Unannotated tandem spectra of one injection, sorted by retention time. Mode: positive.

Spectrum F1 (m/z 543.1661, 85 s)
```
[144.0778]=1000;
[145.0814]=112;
[169.1361]=58;
[171.0871]=58;
[173.1041]=96;
[187.1417]=81;
[210.0846]=68;
[217.0936]=315;
[229.1533]=76;
[281.1640]=61
```

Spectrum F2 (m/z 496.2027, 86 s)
```
[120.0769]=192;
[144.0598]=106;
[144.0820]=132;
[162.0939]=120;
[173.0505]=120;
[207.1097]=1000;
[217.0941]=134;
[235.1065]=171;
[251.1038]=104;
[262.1028]=103
```

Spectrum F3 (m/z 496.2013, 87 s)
```
[120.0768]=239;
[124.0367]=125;
[127.0455]=122;
[144.0754]=187;
[145.0784]=144;
[162.0879]=178;
[173.0531]=130;
[205.0905]=106;
[207.1091]=1000;
[235.1086]=153
```

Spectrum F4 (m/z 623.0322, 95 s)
```
[351.9586]=128;
[393.9703]=277;
[413.9755]=171;
[455.9886]=228;
[475.9945]=265;
[477.9887]=364;
[540.0069]=1000;
[541.0071]=132;
[558.0161]=375;
[623.0310]=993
```

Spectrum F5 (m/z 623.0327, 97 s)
```
[331.9556]=145;
[393.9700]=235;
[413.9771]=141;
[415.9707]=134;
[455.9875]=203;
[475.9939]=253;
[477.9897]=401;
[540.0063]=1000;
[558.0157]=289;
[623.0331]=902
```

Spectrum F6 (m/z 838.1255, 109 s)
```
[144.0762]=294;
[145.0837]=33;
[217.0966]=415;
[355.0645]=50;
[621.9050]=46;
[622.0316]=1000;
[622.8405]=35;
[623.0219]=186;
[624.0386]=103;
[644.0117]=47
```

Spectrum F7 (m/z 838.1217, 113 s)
```
[144.0782]=222;
[145.0836]=65;
[217.0566]=64;
[217.0933]=332;
[301.0481]=67;
[621.9243]=82;
[622.0305]=1000;
[623.0359]=104;
[624.0488]=92;
[644.0124]=70
```

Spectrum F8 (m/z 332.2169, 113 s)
```
[101.0630]=50;
[116.0644]=66;
[120.0703]=40;
[122.0932]=36;
[124.1079]=35;
[142.1174]=141;
[143.1156]=68;
[187.1407]=1000;
[188.1462]=115;
[215.1346]=43
```

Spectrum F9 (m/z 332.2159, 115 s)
```
[101.0642]=115;
[116.0634]=90;
[124.1104]=25;
[126.1253]=47;
[142.1184]=173;
[143.1152]=57;
[169.0739]=29;
[187.0866]=39;
[187.1405]=1000;
[188.1447]=145
```

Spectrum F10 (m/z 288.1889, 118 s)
```
[116.0624]=126;
[130.0590]=56;
[141.1071]=56;
[143.1114]=1000;
[144.0670]=57;
[144.1165]=216;
[156.0992]=71;
[171.0647]=62;
[212.0882]=64;
[238.9041]=56
```

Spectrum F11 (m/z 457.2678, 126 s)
```
[184.0696]=88;
[185.1600]=156;
[197.1204]=76;
[213.1572]=79;
[227.1006]=152;
[230.0772]=88;
[230.1074]=229;
[231.0990]=151;
[245.1116]=1000;
[274.0770]=108
```

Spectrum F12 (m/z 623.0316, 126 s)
```
[331.9490]=124;
[393.9704]=266;
[413.9753]=219;
[415.9746]=145;
[455.9885]=200;
[475.9901]=215;
[477.9885]=511;
[540.0046]=1000;
[558.0173]=309;
[623.0318]=937
```

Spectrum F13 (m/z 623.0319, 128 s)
```
[393.9677]=276;
[413.9763]=171;
[415.9703]=122;
[455.9857]=223;
[475.9922]=227;
[477.9872]=355;
[540.0064]=1000;
[541.0082]=117;
[558.0178]=315;
[623.0303]=951
```

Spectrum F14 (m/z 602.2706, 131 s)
```
[155.0756]=93;
[183.1478]=87;
[214.0820]=82;
[229.0921]=98;
[229.1514]=1000;
[230.1539]=130;
[260.0839]=120;
[271.0954]=94;
[311.1039]=89;
[602.2790]=103
```

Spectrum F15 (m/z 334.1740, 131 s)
```
[105.0261]=75;
[116.0528]=82;
[116.0682]=138;
[120.0761]=1000;
[136.0756]=68;
[142.1154]=105;
[187.0919]=192;
[187.1401]=431;
[191.1183]=168;
[221.1334]=59
```

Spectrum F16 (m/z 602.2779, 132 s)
```
[155.0791]=148;
[213.1169]=57;
[229.1516]=1000;
[230.1475]=125;
[242.0741]=62;
[245.1031]=56;
[254.0699]=60;
[286.1736]=139;
[299.0933]=68;
[374.1264]=77
```

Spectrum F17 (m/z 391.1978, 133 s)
```
[116.0645]=267;
[120.0501]=129;
[120.0780]=1000;
[121.0748]=111;
[149.0208]=181;
[165.0993]=289;
[186.0927]=102;
[226.1106]=163;
[242.0731]=99;
[249.1279]=163
```

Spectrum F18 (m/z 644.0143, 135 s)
```
[185.1631]=223;
[198.1212]=441;
[226.1190]=988;
[227.1190]=318;
[241.0833]=326;
[315.1367]=212;
[355.1511]=351;
[356.1602]=180;
[430.1895]=1000;
[431.1960]=247
```

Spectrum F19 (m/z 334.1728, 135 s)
```
[103.0410]=98;
[110.0645]=109;
[116.0660]=439;
[120.0762]=1000;
[121.0791]=122;
[187.0835]=208;
[187.1082]=250;
[187.1422]=434;
[188.1444]=96;
[191.1098]=163
```

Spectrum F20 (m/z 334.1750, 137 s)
```
[101.0627]=98;
[116.0664]=394;
[120.0766]=1000;
[121.0760]=65;
[142.1194]=83;
[143.1171]=70;
[170.0726]=57;
[187.1076]=236;
[187.1421]=388;
[191.1182]=126
```

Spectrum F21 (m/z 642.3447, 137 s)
```
[115.0806]=108;
[198.1212]=262;
[226.1159]=1000;
[227.1116]=123;
[315.1285]=176;
[355.1623]=225;
[413.1675]=247;
[430.1902]=953;
[431.1874]=189;
[543.2777]=115
```

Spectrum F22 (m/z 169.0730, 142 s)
```
[102.0286]=9;
[115.0491]=194;
[116.0548]=9;
[140.0411]=16;
[141.0531]=15;
[142.0576]=50;
[143.0658]=35;
[144.9595]=8;
[160.0725]=9;
[169.0730]=1000
```

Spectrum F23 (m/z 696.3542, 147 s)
```
[169.0937]=218;
[203.1005]=1000;
[204.1065]=86;
[227.0989]=272;
[268.1606]=100;
[314.1268]=72;
[429.1985]=458;
[430.1888]=83;
[494.2573]=102;
[696.3571]=138
```

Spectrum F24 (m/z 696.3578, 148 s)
```
[169.0936]=219;
[199.1065]=99;
[203.1007]=1000;
[204.1040]=66;
[227.0980]=202;
[268.1651]=115;
[429.1946]=326;
[430.1964]=63;
[494.2658]=96;
[696.3546]=140
```

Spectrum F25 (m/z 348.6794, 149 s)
```
[141.0963]=165;
[169.0947]=315;
[169.1327]=272;
[183.1093]=273;
[184.0981]=199;
[187.1046]=169;
[201.1194]=1000;
[203.1004]=235;
[207.1118]=165;
[227.1021]=205
```

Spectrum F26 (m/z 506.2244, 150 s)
```
[120.0759]=214;
[130.0609]=95;
[172.0677]=64;
[175.0848]=115;
[217.0928]=140;
[234.1228]=318;
[245.1113]=1000;
[246.1029]=81;
[263.1373]=80;
[265.1182]=89
```

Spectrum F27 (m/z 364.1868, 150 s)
```
[116.0655]=614;
[120.0730]=731;
[121.0727]=146;
[158.0920]=170;
[160.1118]=147;
[176.1036]=333;
[177.1008]=194;
[217.1153]=417;
[221.1249]=1000;
[222.1318]=139
```

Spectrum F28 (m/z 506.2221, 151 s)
```
[120.0761]=312;
[130.0624]=109;
[136.0726]=80;
[172.0746]=76;
[175.0821]=196;
[217.0970]=143;
[234.1172]=300;
[235.1226]=86;
[245.1107]=1000;
[246.1155]=133
```

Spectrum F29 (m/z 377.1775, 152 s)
```
[116.0640]=198;
[120.0749]=1000;
[122.0697]=124;
[130.0605]=549;
[172.0726]=160;
[175.0843]=574;
[189.1024]=173;
[217.0953]=411;
[233.1660]=125;
[234.1209]=523
```

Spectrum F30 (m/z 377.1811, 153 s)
```
[114.0537]=93;
[116.0650]=231;
[120.0755]=1000;
[121.0789]=102;
[130.0588]=496;
[172.0718]=106;
[175.0833]=472;
[187.1080]=130;
[217.0938]=261;
[234.1203]=419
```

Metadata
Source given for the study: animalia
Mass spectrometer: maXis
Preparation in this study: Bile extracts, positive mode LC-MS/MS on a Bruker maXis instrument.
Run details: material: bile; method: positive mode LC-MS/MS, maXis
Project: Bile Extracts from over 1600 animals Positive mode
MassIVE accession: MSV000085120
